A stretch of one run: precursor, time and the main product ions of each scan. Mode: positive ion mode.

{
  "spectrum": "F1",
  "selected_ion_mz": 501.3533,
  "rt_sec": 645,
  "mz_array": [121.101,140.068,146.913,193.074,212.047,217.149,219.066,255.237,268.078,325.271,341.305,357.204,385.313,457.362,459.366,469.358,481.340,483.334,487.292,498.375,499.370,501.354],
  "intensity_array": [7,69,8,6,11,9,7,7,6,7,6,6,9,12,11,10,13,19,8,8,25,100]
}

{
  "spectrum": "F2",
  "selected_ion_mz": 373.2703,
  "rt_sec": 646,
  "mz_array": [112.050,140.065,168.991,231.142,239.176,254.185,267.261,268.977,269.998,285.009,285.998,293.175,326.260,327.328,339.314,340.190,341.300,355.065,355.261,359.319,370.798,371.241],
  "intensity_array": [33,22,22,21,27,20,32,18,21,14,23,27,15,27,21,26,72,30,22,100,30,28]
}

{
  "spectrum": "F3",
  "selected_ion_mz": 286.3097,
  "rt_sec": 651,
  "mz_array": [85.103,126.975,161.060,243.885,258.811,282.907,286.308],
  "intensity_array": [7,14,8,5,9,7,100]
}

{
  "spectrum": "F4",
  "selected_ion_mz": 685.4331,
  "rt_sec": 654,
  "mz_array": [86.096,113.095,148.942,150.072,185.070,205.160,290.087,305.220,309.825,313.273,372.101,484.317,552.346,554.514,588.510,645.448,666.466,675.411,682.456,682.491,683.511,685.437],
  "intensity_array": [5,5,4,4,5,4,4,5,6,5,5,4,4,4,4,5,5,4,5,9,4,100]
}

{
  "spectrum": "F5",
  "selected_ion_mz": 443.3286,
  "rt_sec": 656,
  "mz_array": [107.087,126.091,133.071,139.111,145.087,159.084,165.089,170.197,175.040,255.175,277.218,298.257,313.249,357.228,359.247,399.797,407.694,420.130,427.367,441.297,441.339,443.329],
  "intensity_array": [5,11,7,6,9,6,19,7,7,8,8,31,6,6,8,6,11,6,8,8,9,100]
}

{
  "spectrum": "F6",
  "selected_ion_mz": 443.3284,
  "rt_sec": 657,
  "mz_array": [90.977,109.101,123.045,126.090,165.094,185.130,197.079,206.127,253.141,257.909,259.235,289.225,293.162,299.254,346.796,352.682,357.196,405.366,431.310,441.365,441.426,443.328],
  "intensity_array": [11,11,9,10,15,13,10,11,11,11,9,10,16,22,10,12,11,13,14,43,12,100]
}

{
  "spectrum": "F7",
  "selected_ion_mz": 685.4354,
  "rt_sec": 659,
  "mz_array": [119.086,155.103,184.071,185.135,241.179,274.253,350.268,365.306,389.282,400.375,496.293,531.392,552.342,645.446,646.497,650.474,667.483,682.506,682.644,683.394,683.477,685.435],
  "intensity_array": [5,5,7,5,5,6,5,6,6,6,6,5,5,6,5,5,7,5,8,7,11,100]
}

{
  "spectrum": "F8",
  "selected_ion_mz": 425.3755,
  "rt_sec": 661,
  "mz_array": [93.073,95.053,119.088,129.054,133.103,161.132,161.833,191.106,203.187,205.128,207.998,214.168,245.226,293.142,301.252,324.182,389.341,397.187,397.408,407.312,407.347,411.306],
  "intensity_array": [33,36,51,51,37,90,46,33,36,40,39,33,49,45,36,39,33,49,34,33,100,39]
}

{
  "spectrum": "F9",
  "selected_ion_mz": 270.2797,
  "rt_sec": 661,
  "mz_array": [83.087,85.105,86.063,93.069,150.970,154.165,154.198,167.993,224.894,233.004,245.033,247.006,254.251,265.258,270.278],
  "intensity_array": [8,9,9,11,10,10,5,9,8,11,5,8,11,13,100]
}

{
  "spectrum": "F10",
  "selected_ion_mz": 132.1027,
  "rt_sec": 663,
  "mz_array": [85.887,86.098,87.090,88.098,97.015,98.023,100.013,109.019,110.029,111.021,115.963,116.002,120.962,132.102],
  "intensity_array": [1,88,2,2,2,3,2,2,2,9,2,2,1,100]
}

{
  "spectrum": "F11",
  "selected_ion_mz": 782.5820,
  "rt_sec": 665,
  "mz_array": [81.073,121.106,124.999,146.984,159.113,183.908,184.073,185.076,186.087,225.048,275.202,292.234,344.134,502.331,506.267,641.594,685.515,776.675,778.898,779.544,780.559,782.574],
  "intensity_array": [2,2,4,2,2,2,100,11,2,2,2,2,2,2,2,3,2,2,2,2,2,35]
}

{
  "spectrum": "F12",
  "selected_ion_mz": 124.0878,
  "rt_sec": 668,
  "mz_array": [81.056,115.965,124.088],
  "intensity_array": [3,2,100]
}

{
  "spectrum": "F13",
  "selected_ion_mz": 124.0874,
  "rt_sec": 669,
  "mz_array": [123.094,123.963,124.040,124.088],
  "intensity_array": [23,2,61,100]
}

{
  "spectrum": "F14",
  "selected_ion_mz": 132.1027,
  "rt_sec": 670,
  "mz_array": [86.099,87.104,98.009,101.015,106.013,109.022,111.019,115.964,121.027,121.968,128.965,132.102],
  "intensity_array": [100,2,2,3,3,4,2,1,2,3,1,77]
}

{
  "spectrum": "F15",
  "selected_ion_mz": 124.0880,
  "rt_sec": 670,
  "mz_array": [107.063,124.088],
  "intensity_array": [2,100]
}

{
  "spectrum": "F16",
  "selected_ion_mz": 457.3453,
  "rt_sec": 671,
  "mz_array": [86.100,117.024,132.107,140.108,145.099,172.084,175.109,186.027,240.270,241.269,285.243,298.253,299.262,335.300,354.337,411.357,415.252,433.986,440.274,455.335,455.374,457.342],
  "intensity_array": [11,5,4,10,4,5,5,6,34,6,5,41,11,4,11,6,5,4,4,4,5,100]
}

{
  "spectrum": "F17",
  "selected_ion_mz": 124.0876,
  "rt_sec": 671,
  "mz_array": [76.944,124.087],
  "intensity_array": [2,100]
}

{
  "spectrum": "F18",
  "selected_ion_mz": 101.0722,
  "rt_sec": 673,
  "mz_array": [74.940,88.023,98.010,101.071],
  "intensity_array": [5,5,11,100]
}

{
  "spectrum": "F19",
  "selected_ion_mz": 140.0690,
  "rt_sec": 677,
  "mz_array": [92.945,117.957,121.018,128.965,135.959,140.070],
  "intensity_array": [8,6,9,6,12,100]
}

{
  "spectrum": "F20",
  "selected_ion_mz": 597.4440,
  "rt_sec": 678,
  "mz_array": [97.107,107.086,132.101,177.015,189.119,191.143,192.024,217.199,226.028,245.117,248.146,259.204,314.102,316.202,318.217,561.461,580.454,595.382,595.427,595.500,595.591,597.450],
  "intensity_array": [7,5,5,5,4,5,5,4,4,6,4,4,5,18,10,4,5,6,39,37,5,100]
}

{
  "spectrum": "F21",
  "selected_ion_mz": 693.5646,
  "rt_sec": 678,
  "mz_array": [81.072,90.055,91.059,101.074,159.095,199.147,276.184,284.266,353.267,355.263,356.261,357.133,391.282,417.416,653.441,661.421,690.421,690.526,691.444,691.510,691.574,693.565],
  "intensity_array": [4,4,5,4,3,5,4,3,6,12,7,4,4,4,4,4,7,15,8,37,9,100]
}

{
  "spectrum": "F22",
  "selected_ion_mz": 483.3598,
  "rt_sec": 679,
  "mz_array": [80.949,110.997,117.089,140.070,158.927,166.077,188.145,239.121,266.285,278.293,301.206,313.277,322.914,324.097,324.268,325.275,360.231,380.356,420.353,481.295,481.329,483.362],
  "intensity_array": [5,5,6,17,4,7,6,4,9,4,6,6,6,4,22,9,4,4,5,9,10,100]
}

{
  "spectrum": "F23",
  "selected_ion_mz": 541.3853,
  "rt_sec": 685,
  "mz_array": [165.138,197.072,223.110,237.146,254.291,262.149,264.272,265.264,269.123,270.283,282.279,290.197,294.158,300.290,504.381,538.317,538.539,539.320,539.373,539.416,539.453,541.387],
  "intensity_array": [4,4,5,5,6,7,7,6,5,6,10,4,4,20,4,12,6,8,8,6,5,100]
}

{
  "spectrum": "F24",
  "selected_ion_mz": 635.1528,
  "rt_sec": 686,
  "mz_array": [121.101,135.118,137.126,148.111,163.114,223.172,225.043,279.229,301.064,307.267,317.197,335.153,357.060,374.097,452.356,453.347,461.404,631.462,633.150,633.427,633.478,635.152],
  "intensity_array": [5,6,4,5,5,5,4,5,8,6,5,4,4,5,5,6,4,6,100,10,12,56]
}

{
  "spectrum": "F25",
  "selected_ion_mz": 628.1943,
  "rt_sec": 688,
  "mz_array": [207.036,223.063,224.065,225.044,226.043,266.997,281.049,285.007,287.003,297.081,299.061,301.063,355.069,356.070,357.072,359.019,371.100,372.102,373.099,374.088,429.088,445.118],
  "intensity_array": [12,89,18,53,15,19,20,50,13,28,73,14,71,25,12,16,100,40,19,21,24,41]
}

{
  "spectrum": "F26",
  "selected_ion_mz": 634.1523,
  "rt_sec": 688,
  "mz_array": [81.071,83.087,109.103,173.132,279.232,285.014,291.280,307.260,355.064,358.075,359.071,366.332,372.099,373.101,452.346,487.374,631.375,631.444,632.451,632.487,632.535,634.151],
  "intensity_array": [10,9,10,14,12,14,8,8,12,10,9,8,20,11,14,10,12,27,13,16,12,100]
}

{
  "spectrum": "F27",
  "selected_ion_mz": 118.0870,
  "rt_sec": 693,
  "mz_array": [94.947,101.058,118.086],
  "intensity_array": [7,8,100]
}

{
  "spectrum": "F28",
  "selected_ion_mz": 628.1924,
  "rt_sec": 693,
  "mz_array": [213.161,223.064,224.060,225.043,281.053,283.028,284.038,297.087,299.057,300.063,313.274,348.256,355.069,357.064,371.100,372.098,373.104,429.088,445.124,447.120,625.473,626.482],
  "intensity_array": [12,62,21,34,16,13,12,10,32,28,12,11,36,13,100,15,18,11,33,15,22,14]
}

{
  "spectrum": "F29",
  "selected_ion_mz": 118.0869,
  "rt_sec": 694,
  "mz_array": [92.999,93.956,118.086],
  "intensity_array": [3,6,100]
}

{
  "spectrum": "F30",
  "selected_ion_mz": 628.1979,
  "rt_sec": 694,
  "mz_array": [125.096,185.834,223.066,225.052,281.053,285.011,286.005,297.085,299.053,300.058,355.072,359.026,371.096,373.097,445.112,447.117,452.263,593.415,625.414,625.479,626.412,626.485],
  "intensity_array": [14,15,33,24,14,35,14,17,40,25,33,21,100,25,15,22,15,15,19,21,19,19]
}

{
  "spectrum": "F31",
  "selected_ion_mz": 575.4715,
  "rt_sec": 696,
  "mz_array": [105.072,121.104,181.131,195.135,257.194,265.214,277.217,279.233,334.244,352.247,389.338,390.345,403.359,527.475,538.427,557.461,558.457,559.471,561.492,572.433,572.519,573.444],
  "intensity_array": [16,16,20,20,17,18,19,36,17,25,32,20,17,17,17,100,28,28,22,39,17,37]
}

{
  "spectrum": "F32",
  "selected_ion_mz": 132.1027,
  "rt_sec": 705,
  "mz_array": [86.099,87.101,97.013,98.011,100.016,104.961,106.028,109.022,111.022,112.021,115.968,116.972,118.968,119.023,132.102],
  "intensity_array": [100,1,6,2,2,2,3,2,2,1,2,2,2,1,95]
}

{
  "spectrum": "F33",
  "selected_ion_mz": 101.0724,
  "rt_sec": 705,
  "mz_array": [100.076,100.512,101.072],
  "intensity_array": [21,8,100]
}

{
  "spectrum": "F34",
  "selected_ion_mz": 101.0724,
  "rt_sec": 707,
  "mz_array": [98.005,101.072],
  "intensity_array": [7,100]
}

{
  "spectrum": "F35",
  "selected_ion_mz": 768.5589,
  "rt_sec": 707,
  "mz_array": [79.056,125.095,133.099,149.131,159.112,175.145,177.048,184.075,310.312,341.309,342.315,421.268,464.285,487.276,627.535,628.537,629.545,764.624,765.577,765.628,766.069,768.556],
  "intensity_array": [4,4,6,5,4,9,4,28,8,19,9,5,5,5,100,29,8,6,5,7,4,54]
}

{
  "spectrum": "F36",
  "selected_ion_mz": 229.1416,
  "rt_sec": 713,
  "mz_array": [118.970,119.976,148.088,176.080,183.972,184.881,229.141],
  "intensity_array": [7,11,9,10,7,9,100]
}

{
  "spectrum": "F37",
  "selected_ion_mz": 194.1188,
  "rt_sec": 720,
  "mz_array": [135.047,136.046,137.099,149.103,154.973,169.947,170.945,175.152,194.118],
  "intensity_array": [19,10,8,9,12,10,7,9,100]
}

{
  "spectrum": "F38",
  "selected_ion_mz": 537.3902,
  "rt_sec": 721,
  "mz_array": [96.091,133.101,173.096,185.993,219.170,236.221,243.108,243.145,256.893,258.158,259.164,282.283,284.289,291.235,300.290,301.246,352.331,385.271,401.311,417.260,510.262,537.389],
  "intensity_array": [6,5,15,6,5,6,5,7,6,14,6,13,10,5,6,6,5,9,10,6,5,100]
}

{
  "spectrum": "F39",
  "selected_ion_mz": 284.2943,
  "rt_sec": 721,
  "mz_array": [115.079,158.059,168.836,177.152,202.871,219.230,229.891,233.887,238.880,243.137,243.870,244.017,244.040,244.154,248.900,251.910,256.025,261.889,263.891,268.887,279.893,284.293],
  "intensity_array": [5,3,5,5,3,4,4,7,9,3,4,6,3,5,5,4,7,14,15,3,3,100]
}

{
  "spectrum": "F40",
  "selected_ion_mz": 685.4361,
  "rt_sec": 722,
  "mz_array": [164.018,172.825,184.075,213.163,268.259,269.138,295.232,311.255,317.220,332.227,360.187,367.076,387.304,390.655,406.314,608.377,642.543,682.487,682.546,683.480,683.527,685.437],
  "intensity_array": [3,4,8,3,3,3,3,6,3,3,3,3,3,3,3,3,3,3,3,7,12,100]
}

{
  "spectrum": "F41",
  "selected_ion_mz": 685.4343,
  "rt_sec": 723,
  "mz_array": [123.113,138.140,184.074,246.217,287.048,338.278,347.101,388.214,403.346,414.284,476.921,516.432,525.180,665.471,668.515,681.496,682.443,682.510,683.462,683.505,683.563,685.435],
  "intensity_array": [2,2,3,2,2,2,4,2,3,2,2,3,2,4,2,3,2,3,3,6,6,100]
}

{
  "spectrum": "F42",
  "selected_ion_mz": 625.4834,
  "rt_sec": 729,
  "mz_array": [75.033,151.108,155.192,195.128,198.120,215.090,247.132,249.150,273.879,279.233,284.258,309.936,351.951,361.276,445.122,605.515,607.450,621.975,622.450,623.402,623.463,625.480],
  "intensity_array": [5,5,6,5,5,5,4,5,4,8,4,8,4,5,5,6,9,7,10,10,50,100]
}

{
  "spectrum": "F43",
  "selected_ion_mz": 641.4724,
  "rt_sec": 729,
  "mz_array": [109.106,115.029,129.058,133.099,140.117,183.112,213.106,223.127,261.225,275.202,338.171,425.872,470.363,492.319,499.379,515.418,595.513,638.470,638.529,639.457,639.526,641.476],
  "intensity_array": [8,9,8,14,8,8,9,15,8,9,8,8,7,7,8,7,7,10,13,19,44,100]
}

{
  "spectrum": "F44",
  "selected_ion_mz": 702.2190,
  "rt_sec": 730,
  "mz_array": [167.059,184.073,223.063,225.043,267.000,281.049,285.010,297.080,299.062,300.061,355.071,356.072,357.064,359.030,371.101,372.100,373.085,429.094,445.122,446.121,447.112,699.511],
  "intensity_array": [14,51,43,56,24,31,22,32,48,25,84,34,33,55,100,63,30,37,38,24,20,35]
}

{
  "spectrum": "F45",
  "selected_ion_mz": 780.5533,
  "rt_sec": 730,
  "mz_array": [86.098,101.070,146.982,151.106,184.074,184.115,185.078,311.302,338.284,340.120,495.441,575.506,576.522,597.481,598.485,599.495,721.474,722.481,777.555,778.444,778.582,780.548],
  "intensity_array": [3,2,16,2,100,2,7,2,3,2,2,4,3,7,7,3,5,8,4,2,2,56]
}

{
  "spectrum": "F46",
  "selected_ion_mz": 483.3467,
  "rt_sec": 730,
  "mz_array": [203.182,217.042,222.015,236.935,352.288,381.040,397.182,437.344,438.341,439.316,440.223,443.351,458.248,460.272,465.352,469.326,469.759,480.520,481.359,481.468,481.501,483.342],
  "intensity_array": [10,6,10,6,6,7,6,7,9,6,7,8,9,8,6,10,9,33,9,8,12,100]
}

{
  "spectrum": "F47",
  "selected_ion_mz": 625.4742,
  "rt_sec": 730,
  "mz_array": [243.246,275.155,280.235,296.218,298.733,317.098,318.222,329.977,332.015,372.094,378.295,485.113,499.317,544.310,606.550,607.460,609.475,622.021,622.476,623.023,623.466,625.476],
  "intensity_array": [6,7,5,6,6,5,7,5,5,6,5,5,6,6,5,7,6,15,12,9,69,100]
}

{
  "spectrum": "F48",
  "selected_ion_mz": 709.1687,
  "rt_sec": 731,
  "mz_array": [120.084,184.075,359.066,361.026,362.030,371.098,375.086,420.070,428.293,495.256,547.042,630.621,663.440,677.469,705.458,705.535,706.409,706.525,707.167,707.241,707.457,709.172],
  "intensity_array": [4,7,5,5,5,8,4,4,4,5,5,4,5,4,7,9,4,4,100,6,8,37]
}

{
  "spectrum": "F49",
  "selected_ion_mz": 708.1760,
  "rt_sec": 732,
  "mz_array": [101.071,184.076,223.064,255.013,285.007,299.067,301.066,313.276,318.219,358.064,359.066,373.096,439.201,495.266,551.354,663.451,663.493,704.487,704.522,705.526,706.531,708.173],
  "intensity_array": [12,11,8,9,8,12,9,8,9,12,8,17,9,18,10,17,9,8,9,20,14,100]
}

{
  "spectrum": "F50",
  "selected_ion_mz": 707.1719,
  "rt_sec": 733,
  "mz_array": [149.046,184.072,223.063,224.065,299.074,355.072,361.025,371.100,372.102,373.106,374.095,430.092,447.118,448.117,663.468,678.916,703.506,704.229,704.515,704.575,705.511,707.169],
  "intensity_array": [7,28,10,12,6,9,9,12,9,10,7,7,16,8,7,7,19,6,16,9,24,100]
}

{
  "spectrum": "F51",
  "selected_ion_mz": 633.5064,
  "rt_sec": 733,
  "mz_array": [123.113,154.103,189.172,191.178,195.121,207.011,396.342,399.321,454.252,487.357,513.459,523.442,524.445,541.466,595.364,615.490,615.520,619.381,630.482,631.480,631.529,633.501],
  "intensity_array": [37,28,33,35,32,20,21,33,23,23,21,40,28,34,20,24,24,21,50,88,54,100]
}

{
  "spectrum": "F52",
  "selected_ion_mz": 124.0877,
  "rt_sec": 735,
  "mz_array": [83.064,112.025,115.965,124.088],
  "intensity_array": [2,3,4,100]
}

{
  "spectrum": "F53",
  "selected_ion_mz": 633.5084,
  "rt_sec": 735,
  "mz_array": [105.070,146.106,160.121,191.178,225.016,247.126,267.038,279.226,330.249,343.258,461.973,502.393,513.463,523.446,524.462,541.459,542.469,616.479,630.463,630.505,631.466,633.503],
  "intensity_array": [28,15,15,15,14,14,22,20,20,22,16,15,26,17,17,35,22,16,16,30,45,100]
}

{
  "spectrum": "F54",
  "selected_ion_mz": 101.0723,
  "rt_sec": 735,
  "mz_array": [100.078,101.073],
  "intensity_array": [12,100]
}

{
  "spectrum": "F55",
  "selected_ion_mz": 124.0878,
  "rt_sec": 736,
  "mz_array": [84.081,118.896,124.088],
  "intensity_array": [1,2,100]
}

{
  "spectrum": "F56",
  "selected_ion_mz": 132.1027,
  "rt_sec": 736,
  "mz_array": [86.098,87.100,88.007,96.989,97.013,111.019,111.147,121.026,132.102],
  "intensity_array": [100,3,2,1,2,3,3,2,76]
}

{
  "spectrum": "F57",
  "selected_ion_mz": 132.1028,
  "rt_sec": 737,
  "mz_array": [86.078,86.099,97.010,98.008,109.020,109.039,111.022,116.973,132.102],
  "intensity_array": [2,96,3,3,7,2,8,2,100]
}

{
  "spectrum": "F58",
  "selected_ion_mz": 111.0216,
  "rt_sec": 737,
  "mz_array": [88.006,97.012,98.011,100.009,106.015,109.020],
  "intensity_array": [51,100,14,19,12,16]
}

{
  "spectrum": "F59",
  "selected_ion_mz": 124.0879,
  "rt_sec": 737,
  "mz_array": [80.051,97.044,97.079,116.974,124.088],
  "intensity_array": [2,2,1,1,100]
}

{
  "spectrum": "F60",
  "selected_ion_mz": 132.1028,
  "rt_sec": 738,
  "mz_array": [86.099,87.098,88.007,89.003,106.015,107.016,109.019,112.019,113.015,115.963,118.025,121.969,132.103],
  "intensity_array": [64,1,6,2,2,2,2,1,1,2,2,1,100]
}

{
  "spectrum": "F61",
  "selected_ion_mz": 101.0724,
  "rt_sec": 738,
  "mz_array": [89.003,101.072],
  "intensity_array": [8,100]
}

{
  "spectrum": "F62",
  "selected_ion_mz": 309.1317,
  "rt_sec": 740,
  "mz_array": [95.087,107.075,121.105,185.151,218.200,227.098,244.220,247.235,250.971,265.252,270.282,293.259,297.163,307.156,307.260],
  "intensity_array": [53,32,32,24,14,24,33,21,19,21,26,24,28,100,20]
}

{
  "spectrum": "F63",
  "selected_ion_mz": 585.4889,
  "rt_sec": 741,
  "mz_array": [95.085,121.093,135.121,173.135,203.153,207.200,234.167,271.251,301.281,309.285,329.243,339.290,348.253,353.183,440.103,442.226,466.691,546.459,568.354,583.449,583.524,585.484],
  "intensity_array": [9,12,10,10,13,11,10,16,9,9,10,14,10,11,12,13,10,11,10,94,10,100]
}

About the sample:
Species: Mus musculus
Instrument: maXis
Preparation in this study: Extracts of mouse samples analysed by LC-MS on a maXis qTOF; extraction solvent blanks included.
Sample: genotype: wild type; model: STAM
Title: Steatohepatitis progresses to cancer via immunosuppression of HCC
